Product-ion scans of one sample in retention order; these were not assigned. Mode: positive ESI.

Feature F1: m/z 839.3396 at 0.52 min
425.1357 [0.588], 453.1668 [1.000], 839.3405 [0.156]

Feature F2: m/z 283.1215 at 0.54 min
65.0417 [0.058], 91.0564 [0.163], 97.0673 [0.082], 111.0470 [0.076], 114.9651 [0.064]
119.0491 [1.000], 123.0811 [0.073], 137.0853 [0.070], 152.0723 [0.088], 169.1135 [0.062]
189.1714 [0.066], 213.1319 [0.131], 225.1508 [0.125], 246.9290 [0.075], 247.1739 [0.075]
248.1770 [0.094], 265.1055 [0.269], 265.1465 [0.058], 265.1773 [0.097], 265.2189 [0.078]
266.1476 [0.097], 266.1753 [0.078]

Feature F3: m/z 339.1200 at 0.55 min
114.9587 [0.021], 119.0850 [0.031], 129.0603 [0.022], 135.0759 [0.024], 137.0329 [0.023]
139.0173 [0.021], 147.0650 [0.035], 158.9933 [0.025], 166.0349 [0.029], 180.0572 [0.039]
209.0536 [0.104], 209.0981 [0.035], 250.1040 [0.020], 257.1506 [0.021], 265.0849 [0.037]
278.9601 [0.032], 279.1274 [0.022], 281.1304 [0.042], 321.2109 [0.017], 321.2470 [0.017]
322.2261 [0.017], 339.1218 [1.000]

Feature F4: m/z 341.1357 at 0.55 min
59.0655 [0.014], 112.8990 [0.009], 119.0478 [0.012], 123.0428 [0.009], 123.0804 [0.020]
137.0903 [0.016], 143.0880 [0.010], 147.0462 [0.013], 177.1318 [0.018], 193.0871 [0.011]
213.0573 [0.012], 221.1387 [0.016], 251.1844 [0.013], 253.0815 [0.018], 269.2235 [0.009]
306.1215 [0.014], 306.1487 [0.029], 323.0818 [0.020], 323.2708 [0.030], 324.1366 [0.078]
324.2199 [0.015], 341.1350 [1.000]

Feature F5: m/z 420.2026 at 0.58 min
69.0339 [0.022], 91.0541 [0.019], 105.0697 [0.011], 111.0421 [0.011], 119.0491 [0.671]
129.0567 [0.047], 137.0587 [0.058], 147.0645 [0.063], 249.1074 [0.021], 265.1068 [0.420]
267.1234 [0.041], 282.2246 [0.014], 283.1170 [1.000], 284.1187 [0.012], 325.0345 [0.016]
385.1644 [0.061], 401.8983 [0.013], 402.1551 [0.020], 403.1046 [0.013], 403.1718 [0.803]
403.2850 [0.016], 420.2063 [0.270]

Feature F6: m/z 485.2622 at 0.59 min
71.0617 [0.225], 124.9905 [0.010], 133.0877 [0.011], 185.0092 [0.006], 245.0507 [0.022]
283.1861 [0.008], 409.1544 [0.009], 425.1266 [0.047], 425.1541 [0.024], 443.2361 [0.059]
468.3595 [0.015], 485.2646 [1.000]

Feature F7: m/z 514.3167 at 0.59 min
83.0871 [0.012], 100.1131 [0.133], 119.0850 [0.064], 135.0793 [0.012], 215.0367 [0.005]
219.1743 [0.006], 281.1364 [0.013], 415.2110 [0.125], 454.1690 [0.039], 456.1789 [0.008]
514.3163 [1.000]

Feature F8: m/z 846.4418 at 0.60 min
119.0854 [0.128], 135.0799 [0.045], 281.1381 [0.101], 295.1171 [0.030], 397.2007 [0.033]
413.8963 [0.013], 415.2108 [1.000], 432.2378 [0.536], 846.4423 [0.221]

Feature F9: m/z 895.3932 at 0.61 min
453.1674 [1.000], 481.1876 [0.871], 895.3928 [0.365]

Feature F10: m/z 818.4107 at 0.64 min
105.0704 [0.011], 119.0857 [0.101], 135.0806 [0.027], 267.1220 [0.017], 281.1395 [0.052]
295.1169 [0.015], 387.1805 [0.330], 397.2021 [0.013], 404.2062 [0.207], 415.2112 [1.000]
432.2379 [0.577], 818.4132 [0.447]

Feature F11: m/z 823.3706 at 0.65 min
409.1640 [0.257], 437.1946 [1.000], 453.1685 [0.136], 454.1656 [0.011], 455.1719 [0.014]
823.3766 [0.537]

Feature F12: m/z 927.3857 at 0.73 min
379.1080 [0.012], 437.1936 [0.015], 453.1624 [0.190], 454.1782 [0.010], 455.1705 [0.026]
512.1290 [0.013], 513.1797 [1.000], 867.3591 [0.348], 927.3809 [0.615]

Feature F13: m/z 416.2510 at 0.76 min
69.0346 [0.015], 91.0545 [0.029], 92.0578 [0.011], 107.0855 [0.039], 108.0888 [0.021]
115.0543 [0.011], 117.0696 [0.024], 118.0729 [0.014], 119.0853 [1.000], 120.0885 [0.693]
129.0544 [0.019], 133.0641 [0.035], 134.0679 [0.021], 135.0801 [0.172], 136.0834 [0.104]
147.0645 [0.017], 281.1377 [0.039], 282.1414 [0.062], 295.1177 [0.014], 296.1198 [0.027]
398.2029 [0.035]

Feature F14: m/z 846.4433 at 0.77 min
119.0854 [0.092], 135.0799 [0.031], 281.1380 [0.077], 295.1173 [0.021], 397.2007 [0.024]
413.8941 [0.011], 415.2103 [1.000], 432.2369 [0.278], 846.4402 [0.138]

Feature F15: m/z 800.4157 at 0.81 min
119.0851 [0.094], 135.0803 [0.022], 281.1394 [0.054], 295.1093 [0.011], 313.1170 [0.122]
351.1931 [0.017], 369.1811 [0.615], 386.2077 [0.333], 397.1978 [0.018], 413.8986 [0.014]
415.2107 [1.000], 432.2368 [0.312], 437.1864 [0.012], 438.2040 [0.010], 449.1503 [0.011]
453.1595 [0.014], 783.3737 [0.010], 800.4149 [0.428]

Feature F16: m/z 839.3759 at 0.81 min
425.1461 [0.438], 453.1669 [1.000]

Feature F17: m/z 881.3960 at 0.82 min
453.1653 [0.169], 467.1818 [1.000]

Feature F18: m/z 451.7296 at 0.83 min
231.0802 [0.243], 331.1366 [0.291], 434.8737 [0.999], 435.3388 [1.000]

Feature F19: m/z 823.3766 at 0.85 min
407.1802 [0.021], 408.1837 [0.034], 409.1682 [0.328], 409.2490 [0.014], 437.1923 [1.000]
438.1943 [0.045], 439.2014 [0.024], 453.1666 [0.132], 454.1712 [0.067], 455.1699 [0.163]
823.3783 [0.810]

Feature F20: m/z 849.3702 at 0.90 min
119.0845 [0.015], 120.0891 [0.010], 415.2123 [0.058], 416.2151 [0.106], 417.2185 [0.105]
418.2201 [0.057], 432.2399 [0.014], 433.2439 [0.036], 434.2440 [0.035], 435.1589 [1.000]
435.2520 [0.023], 437.1929 [0.214], 453.1701 [0.103], 849.3748 [0.363]

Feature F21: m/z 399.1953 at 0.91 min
59.0627 [0.020], 83.0491 [0.044], 119.0854 [0.209], 120.0894 [0.023], 121.0938 [0.013]
133.0658 [0.017], 175.0151 [0.039], 227.0463 [0.064], 235.1458 [0.044], 264.1274 [0.016]
279.1160 [0.019], 283.1097 [0.050], 287.0668 [0.180], 298.1736 [0.014], 299.1561 [0.015]
313.1277 [0.013], 317.1111 [0.077], 338.9645 [0.041], 339.2290 [0.016], 343.1305 [1.000]
381.3204 [0.021], 399.1951 [0.981]

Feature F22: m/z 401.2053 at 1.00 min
59.0629 [1.000], 88.1145 [0.208], 89.1129 [0.079], 119.0844 [0.125], 120.0866 [0.083]
133.0631 [0.199], 134.0681 [0.219], 160.1194 [0.133], 169.1000 [0.109], 170.1061 [0.062]
187.1106 [0.192], 188.1150 [0.375], 233.1216 [0.144], 234.1197 [0.256], 239.1263 [0.094]
299.1742 [0.109], 308.2106 [0.092], 319.1149 [0.131], 341.0975 [0.116], 345.1292 [0.097]
345.1518 [0.084], 384.1937 [0.096]

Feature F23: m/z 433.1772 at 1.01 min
107.0854 [0.012], 119.0855 [0.314], 120.0890 [0.127], 129.0533 [0.012], 133.0649 [0.030]
134.0681 [0.015], 135.0798 [0.103], 136.0826 [0.062], 147.0621 [0.012], 281.1359 [0.051]
282.1399 [0.076], 296.1178 [0.012], 373.1646 [0.010], 392.1652 [0.015], 398.2027 [0.018]
414.8831 [0.010], 414.9002 [0.011], 415.2198 [0.036], 416.2162 [1.000], 433.1734 [0.071]

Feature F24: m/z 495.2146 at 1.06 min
86.0973 [0.023], 124.9989 [0.040], 184.0723 [1.000], 185.0758 [0.292], 312.2619 [0.012]
404.0188 [0.017], 435.1623 [0.024], 477.3177 [0.079], 495.2137 [0.668]

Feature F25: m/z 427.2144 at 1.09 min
59.0622 [1.000], 88.1146 [0.059], 89.1179 [0.118], 119.0870 [0.508], 123.0772 [0.061]
133.0662 [0.032], 135.0784 [0.064], 149.0189 [0.034], 187.1053 [0.095], 265.1411 [0.034]
266.1563 [0.113], 286.2382 [0.047], 286.2508 [0.090], 286.2697 [0.047], 307.1354 [0.170]
329.1101 [0.151], 385.1636 [0.109], 410.3308 [0.056]

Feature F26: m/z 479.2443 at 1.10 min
127.1056 [0.012], 137.1031 [0.028], 310.1133 [0.009], 399.3130 [0.100], 419.1855 [0.310]
425.3470 [0.022], 438.1942 [0.008], 461.3203 [0.017], 461.3461 [0.011], 477.7275 [0.017]
479.2398 [1.000]

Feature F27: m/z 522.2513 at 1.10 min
69.0340 [0.022], 105.0700 [0.179], 119.0468 [0.043], 129.0538 [0.019], 244.2610 [0.075]
247.1037 [0.036], 265.1039 [0.139], 337.0276 [0.037], 337.2711 [0.028], 337.2875 [0.023]
381.2417 [0.025], 385.1729 [0.066], 393.0807 [0.023], 393.0947 [0.061], 449.1455 [0.152]
460.1767 [0.022], 479.2009 [0.028], 479.2217 [0.089], 505.2215 [0.815], 505.2768 [0.023]
505.3205 [0.017], 522.2535 [1.000]

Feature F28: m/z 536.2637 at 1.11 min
105.0691 [0.093], 119.0848 [0.023], 133.0639 [0.109], 230.2462 [0.020], 260.9929 [0.022]
279.1198 [0.136], 281.0471 [0.026], 281.0626 [0.023], 337.0223 [0.074], 383.1884 [0.024]
393.0831 [0.268], 397.1553 [0.029], 399.1828 [0.275], 415.0247 [0.034], 449.1455 [0.339]
451.1573 [0.020], 451.1789 [0.014], 454.1622 [0.026], 476.2381 [0.028], 501.3687 [0.018]
519.2335 [1.000], 536.2670 [0.844]

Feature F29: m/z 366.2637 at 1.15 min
88.0754 [0.040], 88.1130 [1.000], 265.1473 [0.251], 306.1737 [0.013], 325.1708 [0.029]
349.2510 [0.011], 366.2641 [0.290]

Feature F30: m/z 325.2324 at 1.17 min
59.0622 [0.093], 93.0717 [0.012], 95.0840 [0.012], 109.0996 [0.030], 121.0946 [0.020]
123.0741 [0.009], 149.0267 [0.030], 149.1362 [0.010], 150.0269 [0.020], 161.1328 [0.016]
165.1234 [0.021], 175.1562 [0.016], 176.1108 [0.026], 177.1643 [0.016], 265.1476 [0.580]
266.1531 [0.020], 275.2019 [0.007], 278.1223 [0.007], 280.0877 [0.014], 293.2111 [0.268]
307.2587 [0.072], 325.2346 [1.000]

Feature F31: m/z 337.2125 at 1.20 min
59.0623 [1.000], 105.0704 [0.012], 133.0633 [0.101], 142.0763 [0.012], 145.1014 [0.015]
159.1164 [0.037], 175.1423 [0.020], 187.1080 [0.031], 201.0527 [0.013], 279.0930 [0.038]
337.2102 [0.818]

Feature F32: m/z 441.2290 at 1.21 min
59.0629 [0.187], 89.0610 [0.038], 119.0852 [0.381], 133.0851 [0.125], 163.1214 [0.069]
174.1264 [0.443], 175.1279 [0.463], 263.1329 [0.088], 284.1777 [0.205], 340.2130 [0.025]
347.2534 [0.211], 348.2473 [1.000], 424.2280 [0.112], 424.3172 [0.167], 424.3313 [0.359]
441.2253 [0.825]

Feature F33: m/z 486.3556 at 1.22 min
59.0653 [0.036], 71.0614 [0.046], 72.0634 [0.022], 88.1137 [0.308], 89.0578 [0.025]
89.0736 [0.011], 119.0879 [0.102], 149.0941 [0.022], 173.1282 [0.023], 274.2763 [0.039]
337.1674 [0.054], 338.1478 [0.022], 382.1526 [0.034], 399.2577 [0.117], 441.2224 [0.037]
444.2381 [0.025], 451.2549 [0.037], 451.3778 [0.037], 469.2492 [0.140], 469.3562 [0.038]
469.3868 [0.013], 486.3623 [1.000]

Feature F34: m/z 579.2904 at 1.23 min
184.0728 [0.031], 300.1930 [0.018], 301.1416 [1.000], 396.1036 [0.012], 452.1757 [0.019]
520.3347 [0.017], 520.3598 [0.012], 521.3459 [0.067], 562.2802 [0.016], 579.2960 [0.311]

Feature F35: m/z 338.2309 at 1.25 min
59.0635 [1.000], 59.0878 [0.010], 60.0656 [0.220], 60.0842 [0.349], 69.0728 [0.077]
83.0863 [0.024], 88.1137 [0.147], 92.0608 [0.025], 101.0559 [0.013], 133.0587 [0.029]
149.0205 [0.088], 149.0281 [0.048], 160.1169 [0.050], 188.1177 [0.145], 275.1917 [0.044]
278.2498 [0.066], 280.0946 [0.176], 297.2341 [0.045], 303.2354 [0.046], 321.1990 [0.095]
321.2288 [0.071]

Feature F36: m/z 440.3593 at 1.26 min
89.0613 [0.021], 117.0578 [0.011], 132.0791 [0.026], 133.0846 [0.041], 158.0944 [0.028]
159.1036 [0.024], 174.1270 [1.000], 185.1910 [0.020], 201.1231 [0.014], 229.2268 [0.044]
299.2617 [0.055], 347.2481 [0.976], 379.3187 [0.019], 387.2892 [0.013], 405.2912 [0.020]
423.3347 [0.377], 423.3665 [0.020], 425.2665 [0.047], 440.3571 [0.401]

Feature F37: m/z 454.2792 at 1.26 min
133.0876 [0.023], 150.1308 [0.020], 237.2178 [0.019], 239.1499 [0.019], 282.2748 [0.034]
283.1756 [0.148], 311.2547 [0.189], 312.2626 [0.202], 313.2671 [0.572], 413.2747 [0.058]
419.3568 [0.025], 436.2831 [0.089], 437.3254 [0.038], 437.3430 [0.067], 437.4333 [0.055]
452.7377 [0.039], 454.2841 [1.000]

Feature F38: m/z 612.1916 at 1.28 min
73.0483 [0.007], 223.0470 [0.007], 223.0654 [0.013], 271.2025 [0.034], 279.1062 [0.039]
279.1246 [0.015], 335.1781 [0.027], 455.2040 [0.019], 490.2276 [0.013], 494.3189 [0.006]
539.1016 [0.175], 565.1196 [0.014], 565.1481 [0.042], 577.2266 [0.028], 595.1405 [0.098]
595.1712 [0.371], 612.1889 [1.000]

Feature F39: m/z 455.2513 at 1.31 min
59.0628 [0.206], 119.0860 [0.217], 129.0536 [0.011], 133.0684 [0.006], 133.0856 [0.028]
187.0988 [0.013], 283.1799 [0.016], 284.1676 [0.011], 313.2620 [0.006], 314.2672 [0.035]
366.2912 [0.031], 395.1514 [0.039], 397.2042 [0.026], 437.2713 [0.027], 438.3419 [0.007]
453.7223 [0.021], 455.2505 [1.000]

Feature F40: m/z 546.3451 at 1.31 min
89.0592 [0.016], 105.0695 [0.015], 125.0001 [0.015], 133.0836 [0.042], 165.0909 [0.018]
177.1153 [0.015], 184.0727 [0.276], 185.0749 [0.099], 186.0773 [0.068], 221.1433 [0.018]
247.2090 [0.028], 291.2329 [0.062], 335.2570 [0.029], 361.2700 [0.019], 403.2298 [0.087]
459.2397 [0.023], 528.3416 [0.063], 529.2375 [0.017], 529.2598 [0.048], 529.3734 [0.301]
544.6035 [0.021], 546.3444 [1.000]

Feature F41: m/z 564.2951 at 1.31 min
105.0738 [0.014], 111.0475 [0.021], 119.0865 [0.106], 133.0654 [0.373], 263.1200 [0.018]
279.1211 [0.260], 395.1820 [0.066], 395.2041 [0.062], 413.1973 [1.000], 461.2019 [0.066]
506.3195 [0.022], 547.1971 [0.014], 547.2354 [0.033], 547.2645 [0.312], 547.3074 [0.071]
564.2934 [0.593]

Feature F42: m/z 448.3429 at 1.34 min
143.0849 [0.010], 147.0179 [0.010], 215.1481 [0.018], 223.0516 [0.077], 241.0621 [0.021]
243.0157 [0.017], 271.2047 [0.029], 279.1184 [0.036], 319.0469 [0.062], 335.1806 [0.046]
375.1114 [0.161], 431.1751 [1.000], 431.2901 [0.011], 448.3400 [0.850]

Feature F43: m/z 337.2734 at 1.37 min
55.0596 [0.013], 59.0623 [1.000], 67.0565 [0.016], 81.0707 [0.018], 95.0829 [0.021]
133.0623 [0.017], 133.0978 [0.014], 149.1295 [0.019], 159.1142 [0.021], 187.1143 [0.011]
201.0479 [0.025], 279.0959 [0.040], 337.2734 [0.409]

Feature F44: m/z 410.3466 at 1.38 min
57.0714 [0.023], 59.0653 [0.012], 89.0611 [0.176], 132.1393 [0.071], 133.0836 [0.204]
135.1287 [0.018], 149.0171 [0.038], 177.1107 [0.051], 195.1212 [0.065], 225.0604 [0.012]
239.1466 [0.736], 243.2364 [0.084], 268.1612 [0.025], 279.1636 [0.039], 357.2867 [0.044]
375.2240 [0.030], 393.2473 [0.061], 393.3207 [0.666], 410.3493 [1.000]

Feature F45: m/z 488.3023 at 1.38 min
119.0852 [0.624], 129.0511 [0.027], 133.0652 [0.049], 133.0842 [0.031], 135.0799 [0.174]
147.0680 [0.026], 151.0701 [0.024], 195.1211 [0.032], 231.1022 [0.022], 249.1112 [0.054]
281.1395 [0.152], 295.1208 [0.059], 337.2008 [0.057], 391.3422 [0.272], 408.3675 [0.139]
415.2128 [0.951], 432.1374 [0.022], 435.3493 [0.020], 471.2343 [0.031], 471.2728 [1.000]
471.3592 [0.021], 488.3005 [0.880]

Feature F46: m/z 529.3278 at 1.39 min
59.0623 [0.114], 119.0895 [0.013], 177.1125 [0.011], 219.1718 [0.005], 301.1393 [0.046]
325.1575 [0.012], 340.3011 [0.019], 388.2811 [0.007], 409.1706 [0.005], 436.7758 [0.035]
437.9610 [0.011], 437.9877 [0.022], 469.1437 [0.037], 469.1721 [0.015], 470.2108 [0.007]
471.3317 [0.015], 473.1336 [0.011], 511.3532 [0.020], 512.2997 [0.023], 512.3596 [0.035]
529.3206 [1.000]

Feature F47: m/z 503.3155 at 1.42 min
72.0826 [0.062], 88.1128 [0.048], 89.0607 [0.034], 89.1086 [0.096], 121.0635 [0.050]
133.0851 [0.068], 165.0877 [0.033], 166.0935 [0.065], 203.1830 [0.040], 209.1150 [0.034]
248.2124 [0.048], 291.2377 [0.049], 292.2372 [0.087], 331.2795 [0.063], 359.2048 [0.158]
360.2110 [0.245], 361.2726 [0.153], 362.2764 [0.718], 485.2900 [0.116], 486.3008 [0.041]
486.3513 [1.000], 501.6935 [0.033]

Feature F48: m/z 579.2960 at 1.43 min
300.1940 [0.011], 301.1410 [1.000], 395.1068 [0.014], 396.1078 [0.016], 451.1613 [0.036]
452.1622 [0.046], 455.1929 [0.030], 519.3473 [0.019], 521.3403 [0.078], 523.1186 [0.018]
535.1917 [0.019], 562.2803 [0.068], 579.2947 [0.230]

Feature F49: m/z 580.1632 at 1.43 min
133.0639 [0.014], 279.1439 [0.009], 301.1399 [0.171], 302.1455 [0.197], 413.2113 [0.006]
429.1747 [0.023], 429.1951 [0.021], 453.1661 [0.019], 461.2028 [0.007], 478.3115 [0.007]
522.2462 [0.012], 522.2738 [0.014], 563.2674 [0.034], 563.2997 [0.023], 563.3835 [0.010]
580.1600 [1.000]

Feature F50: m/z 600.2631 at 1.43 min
59.0634 [0.082], 89.0601 [0.033], 133.0838 [0.099], 177.1122 [0.063], 265.1614 [0.015]
327.2013 [0.032], 371.2238 [0.033], 415.2518 [0.428], 479.1882 [0.094], 483.2477 [0.047]
518.3346 [0.012], 540.2393 [0.058], 542.3047 [0.030], 542.3267 [0.036], 542.3444 [0.013]
583.4348 [0.078], 600.2582 [1.000]

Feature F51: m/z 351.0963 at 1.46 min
59.0693 [0.142], 109.1029 [0.193], 119.0876 [0.135], 133.0647 [0.142], 153.0911 [0.229]
156.0963 [0.308], 159.1192 [0.156], 183.0714 [0.167], 201.1294 [0.700], 217.1853 [0.182]
227.2026 [0.418], 269.1771 [0.202], 290.2613 [0.315], 291.1505 [0.210], 291.1778 [1.000]
310.1934 [0.435], 333.1842 [0.338], 333.2524 [0.845], 333.2865 [0.338], 333.3084 [0.450]
334.1819 [0.113], 334.3045 [0.225]

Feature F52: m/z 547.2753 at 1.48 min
59.0623 [0.032], 89.0608 [0.028], 119.0848 [0.063], 121.0643 [0.024], 133.0852 [0.061]
147.0778 [0.022], 165.0906 [0.026], 177.1101 [0.036], 184.0734 [0.037], 247.2037 [0.027]
248.2072 [0.040], 291.2292 [0.062], 292.2340 [0.105], 316.1848 [0.024], 335.2574 [0.025]
336.2639 [0.031], 403.2346 [0.092], 404.2362 [0.129], 529.3773 [0.033], 530.3737 [1.000]
545.6588 [0.026], 547.2753 [0.512]

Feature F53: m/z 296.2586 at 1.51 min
121.0284 [0.027], 149.0226 [1.000], 205.0857 [0.212], 279.1585 [0.251], 296.2580 [0.045]

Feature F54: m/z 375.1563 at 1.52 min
129.0726 [0.031], 129.0931 [0.043], 133.0632 [0.027], 133.0896 [0.031], 141.0684 [0.046]
142.0770 [0.310], 157.1006 [0.474], 159.1154 [0.019], 173.0576 [0.511], 225.0870 [0.332]
225.1133 [0.017], 235.0583 [0.024], 256.2340 [0.022], 265.2569 [0.025], 293.1738 [0.026]
315.1653 [0.027], 317.1739 [0.114], 317.1982 [0.048], 326.2413 [0.021], 357.2058 [0.058]
358.2703 [0.066], 375.1570 [1.000]

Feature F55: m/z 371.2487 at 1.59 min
59.0636 [0.022], 121.0658 [0.007], 142.0767 [0.006], 143.0815 [0.009], 157.1006 [0.029]
158.1049 [0.030], 203.1089 [0.006], 204.1166 [0.006], 204.1458 [0.009], 214.1580 [0.009]
227.1271 [0.011], 228.1308 [0.012], 293.1808 [0.039], 339.1880 [0.018], 340.1955 [0.017]
341.1965 [0.016], 341.2110 [0.011], 353.1911 [0.006], 353.2080 [0.007], 355.2173 [0.213]
356.2235 [0.144], 371.2491 [1.000]

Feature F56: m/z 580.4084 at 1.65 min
184.0732 [0.361], 301.1407 [0.013], 302.1458 [0.016], 504.3464 [0.036], 522.3573 [1.000]
580.4045 [0.273]

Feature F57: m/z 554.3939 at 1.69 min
104.1072 [0.016], 184.0720 [0.122], 299.1943 [0.043], 300.1974 [0.038], 427.2408 [0.019]
457.2026 [0.110], 478.3279 [0.057], 494.7562 [0.014], 496.3387 [1.000], 518.2534 [0.073]
554.3979 [0.191]

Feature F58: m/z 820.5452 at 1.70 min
146.9822 [0.012], 339.2839 [0.007], 463.2004 [0.008], 463.2166 [0.011], 463.2377 [0.006]
485.2600 [0.103], 544.3352 [0.525], 549.4794 [0.013], 560.3154 [0.008], 566.3195 [0.013]
759.3371 [0.006], 760.4890 [0.008], 820.5438 [1.000]

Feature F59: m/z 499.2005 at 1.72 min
59.0626 [0.042], 104.1073 [0.027], 184.0745 [0.068], 185.0701 [0.032], 250.9815 [0.115]
313.2784 [0.024], 339.2896 [0.049], 363.1714 [0.019], 373.9622 [0.019], 373.9785 [0.039]
393.1791 [0.096], 419.2135 [0.027], 438.2065 [0.035], 438.2269 [0.021], 439.2566 [0.056]
439.2809 [0.042], 457.1488 [1.000], 457.2097 [0.063], 475.2169 [0.062], 480.2938 [0.029]
481.3368 [0.110], 481.3848 [0.022]

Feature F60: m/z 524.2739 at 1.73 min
86.0974 [0.017], 124.9989 [0.035], 167.9804 [0.021], 184.0729 [1.000], 185.0758 [0.440]
185.9916 [0.018], 186.0769 [0.304], 341.2928 [0.015], 427.3461 [0.015], 463.2231 [0.043]
483.1682 [0.159], 506.3513 [0.118]

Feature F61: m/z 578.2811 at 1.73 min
88.1140 [0.019], 161.9654 [0.014], 299.2011 [0.063], 300.1966 [0.067], 301.1442 [0.062]
302.1484 [0.037], 309.2729 [0.019], 321.2020 [0.027], 321.2248 [0.013], 457.2009 [0.905]
475.2047 [0.029], 475.2266 [0.051], 516.6298 [0.016], 517.1474 [0.016], 518.2565 [1.000]
518.3255 [0.031], 533.2878 [0.035], 540.2396 [0.038], 543.2707 [0.017], 561.2860 [0.026]
561.3727 [0.013], 578.2819 [0.274]

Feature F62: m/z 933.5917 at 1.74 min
313.2743 [0.038], 339.2887 [0.334], 393.2500 [0.007], 400.3451 [0.015], 401.3380 [0.009]
401.3659 [0.007], 436.2797 [0.062], 454.2924 [0.250], 480.3099 [0.361], 518.3080 [0.009]
518.3309 [0.006], 544.3378 [0.010], 545.3452 [0.006], 679.4161 [0.008], 873.6110 [0.042]
873.6627 [0.007], 933.6010 [1.000]

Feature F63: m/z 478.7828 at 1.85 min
59.0616 [0.064], 88.1172 [0.707], 166.0310 [0.216], 167.9909 [0.109], 229.0002 [0.507]
281.2951 [0.140], 337.2703 [0.308], 337.2791 [1.000], 437.1731 [0.525], 443.3560 [0.705]

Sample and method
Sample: method: QTOF positive mode; run type: pooled QC
Data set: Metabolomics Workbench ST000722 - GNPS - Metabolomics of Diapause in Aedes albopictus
